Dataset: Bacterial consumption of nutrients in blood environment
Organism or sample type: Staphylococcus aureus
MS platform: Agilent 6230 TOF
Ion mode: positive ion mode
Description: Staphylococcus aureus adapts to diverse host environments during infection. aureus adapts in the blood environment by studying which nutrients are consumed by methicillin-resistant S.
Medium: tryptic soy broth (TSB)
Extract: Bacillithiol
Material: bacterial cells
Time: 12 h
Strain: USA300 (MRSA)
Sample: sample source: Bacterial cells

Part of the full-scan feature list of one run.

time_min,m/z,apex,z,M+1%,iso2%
5.87,175.076,1.0e5,-,-,-
5.88,316.219,1.5e6,1,18,3
5.88,171.153,6.3e5,1,11,-
5.88,178.076,5.2e5,-,-,-
5.88,179.089,6.6e4,-,-,-
5.88,211.074,5.3e4,-,-,-
5.90,338.216,6.6e4,-,-,-
5.92,156.141,1.1e6,1,11,-
5.92,167.082,1.8e5,-,-,-
5.92,360.245,1.1e5,1,23,-
5.92,197.168,8.8e4,1,13,-
5.93,58.066,7.9e5,-,-,-
5.93,146.098,3.6e5,-,-,-
5.93,254.131,1.0e5,-,-,-
5.95,145.099,3.2e6,-,-,-
5.95,248.228,7.6e5,1,16,2
5.97,163.115,2.2e5,-,-,-
5.97,153.066,1.4e5,-,-,-
5.97,353.128,5.1e4,1,24,20
5.98,286.148,4.2e5,1,12,-
5.98,60.056,3.9e5,1,2,-
5.98,174.116,3.3e5,-,-,-
5.98,113.071,2.5e5,-,-,-
5.98,118.061,2.3e5,-,-,-
5.98,147.113,1.4e5,-,-,-
5.98,164.128,7.5e4,-,-,-
6.00,104.071,1.1e7,1,6,1
6.00,162.115,2.1e6,-,-,-
6.00,131.085,8.1e5,1,7,-
6.00,136.063,4.4e5,1,7,-
6.00,190.135,2.1e5,1,9,-
6.00,148.102,1.2e5,-,-,-
6.00,175.114,8.1e4,-,-,-
6.00,208.183,5.3e4,-,-,-
6.02,130.098,2.5e6,-,-,-
6.02,161.095,4.9e5,-,-,-
6.02,90.055,3.1e5,-,-,-
6.02,260.179,1.3e5,-,-,-
6.02,70.065,1.2e5,-,-,-
6.02,202.126,1.0e5,-,-,-
6.02,112.086,9.6e4,-,-,-
6.02,194.111,8.7e4,-,-,-
6.02,219.139,5.6e4,-,-,-
6.03,143.119,9.4e4,-,-,-
6.03,241.146,6.5e4,-,-,-
6.05,178.137,2.1e6,1,12,-
6.05,185.134,1.6e5,-,-,-
6.05,387.131,6.7e4,-,-,-
6.07,175.060,5.1e4,-,-,-
6.08,162.081,5.5e5,-,-,-
6.08,150.129,4.7e5,1,12,-
6.08,118.097,2.3e5,-,-,-
6.08,160.100,1.1e5,-,-,-
6.08,134.031,1.0e5,-,-,-
6.08,135.093,9.2e4,-,-,-
6.08,101.073,8.8e4,-,-,-
6.08,116.082,8.7e4,-,-,-
6.08,273.050,5.2e4,-,-,-
6.10,74.096,4.1e6,1,5,-
6.10,115.122,2.6e5,-,-,-
6.10,132.139,1.6e5,-,-,-
6.10,128.108,1.6e5,-,-,-
6.10,256.173,1.6e5,-,-,-
6.10,216.200,6.3e4,-,-,-
6.13,74.060,3.5e6,1,4,-
6.13,115.086,6.9e4,-,-,-
6.13,132.103,6.0e4,-,-,-
6.15,270.000,1.2e5,1,6,-
6.15,134.020,8.9e4,-,-,-
6.15,80.049,5.4e4,-,-,-
6.35,102.127,5.3e5,1,7,-
6.48,171.116,3.4e5,1,9,-
6.48,193.099,1.9e5,-,-,-
6.60,158.966,8.4e4,-,-,-
6.62,294.946,6.8e4,-,-,-
6.63,701.498,3.0e6,1,41,10
6.63,769.483,1.8e5,1,44,10
6.63,362.934,7.8e4,1,6,-
6.63,837.469,6.8e4,1,46,14
6.63,430.921,6.2e4,-,-,-
6.67,498.224,5.8e4,2,46,-
6.68,226.957,1.8e5,1,4,-
6.68,498.908,5.1e4,1,9,-
6.92,84.081,1.3e5,-,-,-
7.02,173.033,1.4e5,-,-,-
7.02,157.099,8.3e4,1,11,-
7.03,179.090,7.6e4,-,-,-
7.35,116.070,3.0e5,-,-,-
7.35,160.037,5.4e4,-,-,-
7.55,132.004,1.8e5,1,5,-
7.57,207.065,6.0e4,-,-,-
7.63,202.185,1.7e5,1,14,-
7.63,149.020,1.2e5,-,-,-
7.70,190.049,1.9e5,-,-,-
7.73,90.976,2.9e5,-,-,-
7.85,147.078,6.4e4,-,-,-
7.88,145.110,8.6e4,-,-,-
8.13,261.094,5.4e4,-,-,-
8.20,106.045,1.8e5,-,-,-
8.22,139.075,1.6e6,-,-,-
8.22,163.087,6.5e5,-,-,-
8.22,123.061,3.0e5,-,-,-
8.23,197.119,9.8e4,-,-,-
8.25,180.103,4.6e5,1,11,-
8.25,205.065,8.2e4,-,-,-
8.27,122.058,4.8e6,-,-,-
8.27,105.043,3.5e6,-,-,-
8.27,64.016,2.1e6,1,3,-
8.27,81.032,1.9e6,1,4,-
8.27,146.071,2.8e5,1,9,-
8.27,140.078,1.3e5,-,-,-
8.27,164.090,5.9e4,-,-,-
8.28,368.249,8.0e4,-,-,-
8.32,246.093,7.6e4,-,-,-
8.33,263.108,5.2e4,1,12,-
8.35,367.246,3.1e5,-,-,-
8.38,101.073,7.1e4,-,-,-
8.38,261.099,6.8e4,-,-,-
8.42,60.055,9.3e4,-,-,-
8.52,130.161,3.7e5,1,10,-
8.57,115.124,6.3e4,-,-,-
8.58,74.098,1.3e6,1,5,-
8.58,256.175,6.2e4,-,-,-
8.60,368.241,7.1e4,-,-,-
8.60,75.093,6.7e4,-,-,-
8.65,475.327,8.5e4,2,56,-
8.68,483.323,1.1e5,2,56,-
8.68,475.336,8.5e4,2,59,-
8.70,927.661,2.5e5,1,56,17
8.70,943.635,1.3e5,1,56,23
8.70,483.314,1.1e5,2,58,-
8.73,200.077,2.8e5,1,9,8
8.73,176.111,1.8e5,-,-,-
8.73,184.102,1.8e5,1,11,-
8.75,200.065,2.9e5,1,9,8
8.75,184.090,1.9e5,-,-,-
8.77,176.099,1.9e5,-,-,-
8.80,162.107,3.6e5,-,-,-
8.83,117.087,4.5e5,-,-,-
8.83,160.128,2.2e5,1,10,-
8.85,239.104,2.0e5,1,11,-
8.85,60.074,6.4e4,-,-,-
8.85,247.165,5.5e4,-,-,-
8.87,59.052,1.1e6,-,-,-
8.87,76.069,7.6e5,1,4,-
8.87,121.043,5.3e5,-,-,-
8.87,100.076,1.2e5,-,-,-
8.87,134.111,6.0e4,-,-,-
8.88,102.120,2.0e5,1,8,-
8.88,146.111,1.4e5,-,-,-
8.90,79.983,1.4e6,1,3,8
8.90,96.998,1.3e6,1,4,8
8.90,138.026,5.5e5,1,6,8
8.90,121.009,2.9e5,-,-,-
8.90,155.042,2.3e5,-,-,-
8.90,177.131,1.0e5,-,-,-
8.90,277.061,9.6e4,1,12,16
8.90,106.943,6.3e4,-,-,-
8.90,147.972,5.1e4,-,-,-
8.92,399.121,1.1e5,1,24,12
8.93,156.037,4.0e6,1,6,8
8.95,122.917,6.8e4,-,-,-
9.02,224.036,5.9e4,-,-,-
9.05,273.129,5.2e6,1,12,9
9.05,341.117,8.7e4,1,14,10
9.05,247.244,5.4e4,-,-,-
9.07,458.195,1.0e5,1,19,11
9.10,390.208,3.1e5,1,17,10
9.10,575.272,6.8e4,1,26,13
9.13,507.286,1.0e6,1,23,11
9.18,235.171,5.0e6,1,12,2
9.18,352.252,1.4e6,1,18,3
9.18,469.330,5.4e5,1,24,4
9.18,725.466,7.7e4,1,33,8
9.18,586.408,7.2e4,1,29,6
9.20,491.313,3.3e6,1,24,4
9.23,676.375,6.4e4,1,33,9
9.27,559.298,1.2e5,1,24,7
9.28,118.087,1.3e7,1,6,1
9.28,374.234,8.7e5,1,16,3
9.28,58.066,5.1e4,-,-,-
9.30,219.212,6.3e4,1,13,-
9.32,442.221,1.1e5,1,19,4
9.33,191.180,1.6e5,1,13,-
9.33,325.142,9.5e4,1,13,-
9.35,257.154,8.4e6,1,12,1
9.35,208.061,8.1e4,1,9,-
9.43,79.990,2.6e5,1,3,8
9.43,138.041,9.3e4,-,-,-
9.45,121.016,5.3e4,-,-,-
9.47,97.005,2.5e5,1,4,8
9.50,102.127,2.7e5,-,-,-
9.50,283.169,1.6e5,-,-,-
9.52,144.104,7.2e4,-,-,-
9.53,241.160,1.3e5,1,18,-
9.53,166.088,7.7e4,-,-,-
9.56,177.139,2.3e5,-,-,-
9.56,80.049,7.1e4,-,-,-
9.61,371.248,2.4e5,1,21,3
9.61,400.184,7.8e4,1,19,7
